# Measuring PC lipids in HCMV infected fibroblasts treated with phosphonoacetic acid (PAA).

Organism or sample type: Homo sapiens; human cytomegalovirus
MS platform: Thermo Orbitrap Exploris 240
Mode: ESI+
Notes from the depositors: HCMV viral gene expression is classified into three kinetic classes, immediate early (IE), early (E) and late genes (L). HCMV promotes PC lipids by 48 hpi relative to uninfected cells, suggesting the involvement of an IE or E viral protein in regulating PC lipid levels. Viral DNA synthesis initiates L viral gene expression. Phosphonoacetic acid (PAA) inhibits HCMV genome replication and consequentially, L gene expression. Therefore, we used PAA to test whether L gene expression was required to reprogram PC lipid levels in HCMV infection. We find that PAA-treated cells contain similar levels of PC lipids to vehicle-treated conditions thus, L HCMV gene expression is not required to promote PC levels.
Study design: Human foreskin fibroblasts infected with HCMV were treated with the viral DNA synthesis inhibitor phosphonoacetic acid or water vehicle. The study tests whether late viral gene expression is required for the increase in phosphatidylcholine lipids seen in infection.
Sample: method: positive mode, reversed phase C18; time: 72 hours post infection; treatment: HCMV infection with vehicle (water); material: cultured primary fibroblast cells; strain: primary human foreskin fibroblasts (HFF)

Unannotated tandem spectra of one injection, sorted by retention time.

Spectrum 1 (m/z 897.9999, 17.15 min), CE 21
mz,intensity
338.4529,100
202.5113,89
417.3128,81
466.2349,79
168.6659,77
321.4286,75
216.2213,73

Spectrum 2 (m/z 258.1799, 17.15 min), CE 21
mz,intensity
258.1790,100
196.0052,9
216.8354,3
60.9384,3

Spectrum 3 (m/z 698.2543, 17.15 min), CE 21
mz,intensity
698.2530,100
295.1027,69
221.0844,68
239.0947,56
369.1228,44
102.1276,35
593.5729,33
363.8680,31
355.0730,28

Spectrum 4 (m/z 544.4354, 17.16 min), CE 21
mz,intensity
227.0832,100
113.8754,87
501.9540,86
525.3251,82
265.2159,78
83.1002,75
212.8974,71
82.9748,70
224.9020,69
496.4735,69

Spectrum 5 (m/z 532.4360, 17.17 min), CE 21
mz,intensity
142.1222,100
222.5396,26
184.4126,22
147.4737,22
154.2868,21
405.7225,21
233.5787,21
296.3000,20

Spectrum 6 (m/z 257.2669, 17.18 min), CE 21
mz,intensity
257.2668,100
195.0128,2
196.0053,2
194.0100,1
85.8774,1
95.9213,1
148.0235,1
90.0215,1
146.1476,1
110.9953,1

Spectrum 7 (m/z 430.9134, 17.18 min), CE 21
mz,intensity
158.9641,100
64.9774,22
430.9135,21
60.0809,16
87.0587,6
288.9551,6
294.9391,5
361.0271,5
181.8759,5
80.9362,5

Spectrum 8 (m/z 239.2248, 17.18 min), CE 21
mz,intensity
102.1277,100
65.0543,7
236.2815,7
64.0746,7
69.9243,6
203.8074,6
239.2226,6

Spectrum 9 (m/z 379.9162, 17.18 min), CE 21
mz,intensity
107.9669,100
132.0788,28
111.0301,27
104.0666,27
202.7754,26
297.2332,23

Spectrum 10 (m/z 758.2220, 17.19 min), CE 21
mz,intensity
758.2211,100
299.0611,31
281.0511,20
359.0278,19
415.0362,15
429.0883,14
355.0702,14
149.0447,12
341.0176,11
503.1055,11
239.0951,8
225.0432,6
221.0845,6
184.0735,4
295.1027,4
344.9757,4
727.5487,4
109.9862,3

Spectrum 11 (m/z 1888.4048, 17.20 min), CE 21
mz,intensity
1151.7137,100
231.6481,91
188.1459,84
309.6351,82
197.1910,74
353.1553,73
186.3569,69
398.5435,67

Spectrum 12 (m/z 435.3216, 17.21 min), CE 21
mz,intensity
435.3246,100
98.9842,31
51.0531,29
163.8268,28
269.3383,28
217.1001,27
70.9601,27
363.2060,27
114.8666,25
239.7934,25

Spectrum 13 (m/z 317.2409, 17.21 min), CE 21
mz,intensity
102.1278,100
64.9850,10
178.8759,10
83.8886,10

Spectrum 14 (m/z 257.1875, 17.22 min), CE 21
mz,intensity
257.1875,100
195.0128,2
196.0049,1
250.0085,1
64.9043,1
103.1209,1

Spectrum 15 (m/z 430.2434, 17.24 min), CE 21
mz,intensity
158.9640,100
430.2428,64
60.0808,13
64.9775,10
202.0898,8
360.0289,6
62.0017,6
104.9120,6
353.2127,5

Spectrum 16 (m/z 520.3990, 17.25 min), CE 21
mz,intensity
102.1278,100
393.4142,96
291.8476,90
307.3144,88
85.0989,86
128.1070,85
397.3513,80
64.9775,78
441.1227,77

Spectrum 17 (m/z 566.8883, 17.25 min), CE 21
mz,intensity
430.9155,100
328.3401,87
300.3086,76
282.2976,73
158.9641,66
282.2793,66
310.3301,63
310.3097,59
311.3136,59
309.3260,59
84.0898,53
327.3373,51
299.3051,45
283.2829,44
85.9070,38
297.2212,37
103.0826,35

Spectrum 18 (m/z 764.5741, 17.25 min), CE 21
mz,intensity
102.1276,100
764.5736,38
663.4515,2
551.3273,1
607.3902,1

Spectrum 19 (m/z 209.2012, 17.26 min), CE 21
mz,intensity
209.2010,100
149.0233,4

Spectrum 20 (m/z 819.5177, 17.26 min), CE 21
mz,intensity
156.1744,100
182.6821,68
107.4880,62
455.7644,58
90.9059,56
236.6017,53

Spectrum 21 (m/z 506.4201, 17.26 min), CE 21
mz,intensity
102.1276,100
463.8976,86
197.7912,82
253.8644,81
364.1057,73

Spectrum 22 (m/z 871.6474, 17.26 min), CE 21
mz,intensity
209.2009,100
871.6415,19
239.2804,12
488.7392,12
126.1298,12
459.2492,12
604.9601,11
701.0505,11
615.1092,10
305.1437,10

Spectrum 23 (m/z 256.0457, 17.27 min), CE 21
mz,intensity
256.0460,100
194.0093,70
125.1073,9
88.0758,7

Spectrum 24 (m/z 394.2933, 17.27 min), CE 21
mz,intensity
209.1171,100
151.0275,54
150.0266,49
87.8908,40
289.8938,39
341.9555,38
368.0963,37
151.9694,35

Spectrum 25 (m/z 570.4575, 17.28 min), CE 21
mz,intensity
570.4572,100
371.2277,41
89.0598,32
133.0859,27
286.2258,19
406.7924,17
199.1008,16
104.0807,15
387.7654,15
164.8922,15
302.7384,14

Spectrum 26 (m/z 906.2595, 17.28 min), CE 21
mz,intensity
906.2591,100
355.0685,30
429.0891,23
784.1315,14
372.6738,13
430.9867,13
337.9517,12

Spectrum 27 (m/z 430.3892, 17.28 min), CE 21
mz,intensity
158.9640,100
64.9775,14
60.0808,13
430.3893,11
311.2947,8
384.3825,6
74.8916,6
364.0940,5

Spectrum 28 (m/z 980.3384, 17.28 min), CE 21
mz,intensity
730.9988,100
224.7558,93
158.0356,78

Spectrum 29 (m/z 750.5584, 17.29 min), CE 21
mz,intensity
88.1121,100
750.5587,58
607.3882,1
663.4556,1

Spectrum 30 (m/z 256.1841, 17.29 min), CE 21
mz,intensity
256.1841,100
194.0091,4
125.1072,1

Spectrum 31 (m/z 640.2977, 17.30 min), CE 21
mz,intensity
102.1277,100
398.1465,18
420.6729,17
103.1312,17
219.7618,14

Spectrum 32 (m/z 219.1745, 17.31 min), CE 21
mz,intensity
219.1742,100
203.1430,2
64.9034,2
180.0461,2

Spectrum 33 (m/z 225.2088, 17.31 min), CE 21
mz,intensity
102.1276,100
100.1120,73
88.1121,20
143.1178,11

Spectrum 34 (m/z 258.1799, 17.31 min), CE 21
mz,intensity
258.1786,100
196.0045,8
125.1067,3
137.1241,3
158.0100,3
197.8052,3
62.8840,3
145.0902,3
157.0557,3

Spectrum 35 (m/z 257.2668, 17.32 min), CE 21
mz,intensity
257.2669,100
195.0128,3
196.0056,2
83.9162,1
125.1071,1
94.9884,1
115.1458,1
140.9217,1

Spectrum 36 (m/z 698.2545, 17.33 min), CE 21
mz,intensity
698.2544,100
221.0846,47
295.1033,39
239.0946,23
102.1277,22
229.8791,21
312.8162,19
369.1208,19
189.1412,19
499.0544,18
100.9509,18
171.1006,18
108.0986,17
512.8466,17
329.2506,17
131.9231,15

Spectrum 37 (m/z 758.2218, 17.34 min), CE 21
mz,intensity
758.2202,100
299.0617,35
415.0353,20
281.0513,16
429.0904,16
355.0684,16
359.0268,14
503.1066,13
149.0449,12
341.0184,7
225.0427,6
221.0843,6
344.9776,6
202.0666,5
398.9252,3
683.4269,3
277.9537,3
209.8582,3

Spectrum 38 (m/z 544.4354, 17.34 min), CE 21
mz,intensity
227.0832,100
102.1279,57
312.3433,56
429.4604,50
141.0181,45
133.0869,44
230.1178,43

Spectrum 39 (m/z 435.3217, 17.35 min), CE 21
mz,intensity
435.3263,100
376.9080,33
235.9187,30
56.0125,28

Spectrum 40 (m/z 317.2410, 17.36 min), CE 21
mz,intensity
102.1277,100
60.0607,8
105.8486,8
205.2378,8
71.0165,7
133.1738,7

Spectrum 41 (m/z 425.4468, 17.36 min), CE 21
mz,intensity
59.7013,100
184.7313,99
76.7410,91
51.7354,89
181.0804,88
101.3509,86
167.3715,86
91.5652,85
132.0234,82
94.8326,81
104.7198,80
67.4365,80
192.8773,79

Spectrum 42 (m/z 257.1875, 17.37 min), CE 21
mz,intensity
257.1876,100
195.0127,2
196.0056,1
161.1617,1

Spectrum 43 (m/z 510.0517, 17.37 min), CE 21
mz,intensity
110.8962,100
59.3889,89
72.7503,88
176.6094,87
381.8068,81
82.8696,81
110.4890,79
56.6727,78

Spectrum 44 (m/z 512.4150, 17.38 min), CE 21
mz,intensity
512.4141,100
89.0597,43
272.1527,33
126.0876,29
184.1438,27
432.7383,27
386.4401,26

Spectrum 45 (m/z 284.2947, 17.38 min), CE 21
mz,intensity
284.2947,100
284.0567,1

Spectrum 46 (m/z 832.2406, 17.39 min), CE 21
mz,intensity
832.2374,100
355.0699,65
299.0615,22
170.1906,14
359.0285,13
429.0898,13
281.0513,13
221.0845,9
450.3223,7
468.0832,7
129.8383,7
305.8806,7
826.3251,7
519.9214,6
371.0734,6
149.0453,6
133.0621,6
123.0848,6

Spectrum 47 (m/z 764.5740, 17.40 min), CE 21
mz,intensity
102.1277,100
764.5737,37
607.3904,1
663.4556,1

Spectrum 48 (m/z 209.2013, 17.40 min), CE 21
mz,intensity
209.2010,100
149.0233,5
167.0338,1

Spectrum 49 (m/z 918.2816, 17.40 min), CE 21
mz,intensity
833.4841,100
428.7555,92
610.7101,81
911.5210,79
235.7435,74
589.7471,72
231.7630,68

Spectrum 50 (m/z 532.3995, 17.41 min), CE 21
mz,intensity
142.1226,100
64.9775,30
213.9056,26
518.4474,22
95.1275,21
190.2001,20

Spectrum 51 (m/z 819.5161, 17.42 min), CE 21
mz,intensity
817.4839,100
156.1748,40
422.6694,33
206.8396,32
270.2841,31
385.9522,29
364.7239,29

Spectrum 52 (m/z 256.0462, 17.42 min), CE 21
mz,intensity
256.0460,100
194.0092,63
88.0756,8
125.1074,7

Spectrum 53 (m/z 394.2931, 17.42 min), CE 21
mz,intensity
209.1175,100
394.2958,79
149.0233,73
150.0266,62
119.1220,46

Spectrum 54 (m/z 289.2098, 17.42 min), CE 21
mz,intensity
137.0723,100
213.6436,94
175.8931,88
152.7923,87
92.1019,83
127.5822,82
246.6650,81
99.7435,81

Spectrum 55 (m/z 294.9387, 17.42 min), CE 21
mz,intensity
158.9644,100
221.1174,59
249.1845,21
277.2126,21
156.8978,21

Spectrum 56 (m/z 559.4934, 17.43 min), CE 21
mz,intensity
517.4452,100
118.6361,65
60.7132,56
82.7373,55
345.5978,54
272.8265,51
68.8423,50

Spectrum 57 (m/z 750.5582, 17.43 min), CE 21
mz,intensity
88.1120,100
750.5581,65
607.3901,1
663.4539,1

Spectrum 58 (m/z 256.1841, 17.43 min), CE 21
mz,intensity
256.1841,100
194.0092,5
88.0758,1
125.1070,1

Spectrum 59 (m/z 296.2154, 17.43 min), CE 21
mz,intensity
296.2155,100
207.1855,44
125.1073,24
83.0858,1

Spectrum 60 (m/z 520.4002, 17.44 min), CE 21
mz,intensity
120.1421,100
266.9925,94
369.9802,89
286.2959,86
